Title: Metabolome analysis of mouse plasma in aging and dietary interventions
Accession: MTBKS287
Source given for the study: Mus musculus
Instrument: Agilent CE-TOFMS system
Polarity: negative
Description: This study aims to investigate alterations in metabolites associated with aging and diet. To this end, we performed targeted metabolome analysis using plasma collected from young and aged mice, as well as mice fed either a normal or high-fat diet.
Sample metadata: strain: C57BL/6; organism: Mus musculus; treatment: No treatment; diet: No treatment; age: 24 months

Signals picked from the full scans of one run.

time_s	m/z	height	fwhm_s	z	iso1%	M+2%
1527	119.899	7.4e3	7	-	-	-
1527	77.997	3.1e3	12	-	-	-
1527	118.452	1.9e3	8	-	-	-
1528	92.162	8.2e3	4	-	-	-
1528	58.821	4.4e3	11	-	-	-
1528	120.882	2.6e3	6	-	-	-
1528	121.702	1.7e3	3	-	-	-
1529	60.166	7.1e3	45	-	-	-
1529	60.963	2.5e3	8	-	-	-
1529	121.426	2.0e3	4	-	-	-
1530	60.121	8.6e3	4	-	-	-
1530	60.827	2.7e3	8	-	-	-
1530	58.692	4.2e3	6	-	-	-
1530	123.994	1.8e3	5	-	-	-
1530	61.573	1.7e3	5	-	-	-
1531	59.983	1.4e4	15	-	-	-
1531	92.191	3.8e3	5	-	-	-
1531	118.211	2.0e3	4	-	-	-
1531	61.459	1.8e3	5	-	-	-
1531	96.970	1.5e3	7	-	-	-
1532	120.415	4.6e3	7	-	-	-
1532	60.094	1.0e4	25	-	-	-
1532	58.830	4.1e3	5	-	-	-
1532	122.037	2.9e3	4	-	-	-
1532	92.381	2.5e3	5	-	-	-
1534	120.850	2.8e3	9	-	-	-
1534	121.612	1.8e3	6	-	-	-
1535	60.356	5.0e3	7	-	-	-
1535	58.847	4.3e3	7	-	-	-
1535	118.218	2.0e3	6	-	-	-
1536	92.133	9.0e3	10	-	-	-
1536	60.185	7.1e3	11	-	-	-
1536	118.971	1.9e3	11	-	-	-
1536	120.173	7.9e3	13	-	-	-
1537	118.540	1.8e3	5	-	-	-
1537	150.044	1.6e3	34	-	-	-
1538	58.491	2.1e3	3	-	-	-
1538	61.610	1.8e3	8	-	-	-
1538	61.683	1.6e3	5	-	-	-
1538	119.772	1.0e4	3	-	-	-
1538	92.147	8.5e3	4	-	-	-
1539	120.204	7.9e3	6	-	-	-
1539	92.219	3.5e3	5	-	-	-
1540	60.646	3.4e3	7	-	-	-
1540	60.704	3.3e3	5	-	-	-
1540	144.991	2.0e3	7	-	-	-
1542	92.133	8.8e3	11	-	-	-
1542	60.483	4.1e3	7	-	-	-
1542	61.172	2.5e3	4	-	-	-
1542	118.819	1.6e3	6	-	-	-
1544	58.527	2.6e3	7	-	-	-
1544	92.403	2.2e3	9	-	-	-
1546	118.268	2.0e3	7	-	-	-
1547	120.243	6.3e3	7	-	-	-
1548	59.891	8.5e3	5	-	-	-
1548	61.268	2.2e3	8	-	-	-
1550	61.363	2.0e3	6	-	-	-
1550	118.433	2.0e3	4	-	-	-
1550	61.582	1.7e3	4	-	-	-
1551	60.185	6.7e3	19	-	-	-
1551	58.723	4.2e3	5	-	-	-
1551	58.616	3.8e3	7	-	-	-
1551	60.673	3.4e3	8	-	-	-
1552	60.831	3.0e3	5	-	-	-
1552	92.337	2.8e3	5	-	-	-
1552	60.859	2.7e3	9	-	-	-
1552	61.747	1.5e3	9	-	-	-
1552	60.148	7.1e3	6	-	-	-
1552	60.203	6.5e3	12	-	-	-
1553	121.176	2.6e3	7	-	-	-
1553	96.970	1.8e3	8	-	-	-
1554	123.990	3.3e3	13	-	-	-
1554	121.554	1.7e3	6	-	-	-
1554	144.996	1.7e3	41	-	-	-
1554	683.011	1.5e3	53	-	-	-
1554	92.133	9.7e3	6	-	-	-
1554	92.191	4.3e3	21	-	-	-
1554	61.154	2.5e3	6	-	-	-
1554	123.994	2.2e3	9	-	-	-
1554	118.756	1.7e3	5	-	-	-
1556	120.307	5.3e3	4	-	-	-
1556	58.963	4.4e3	7	-	-	-
1556	60.795	3.1e3	5	-	-	-
1556	59.979	1.3e4	7	-	-	-
1556	91.038	2.4e3	3	-	-	-
1556	194.984	2.1e3	25	-	-	-
1556	121.753	1.6e3	5	-	-	-
1557	120.269	5.7e3	5	-	-	-
1557	60.827	2.9e3	4	-	-	-
1557	92.342	2.7e3	6	-	-	-
1557	118.325	2.1e3	8	-	-	-
1558	61.090	3.1e3	7	-	-	-
1558	137.048	1.7e3	23	-	-	-
1558	61.683	1.5e3	11	-	-	-
1559	60.356	5.2e3	5	-	-	-
1560	120.639	3.4e3	8	-	-	-
1560	61.190	2.4e3	5	-	-	-
1560	124.040	1.6e3	11	-	-	-
1562	118.971	1.8e3	17	-	-	-
1562	123.990	1.8e3	8	-	-	-
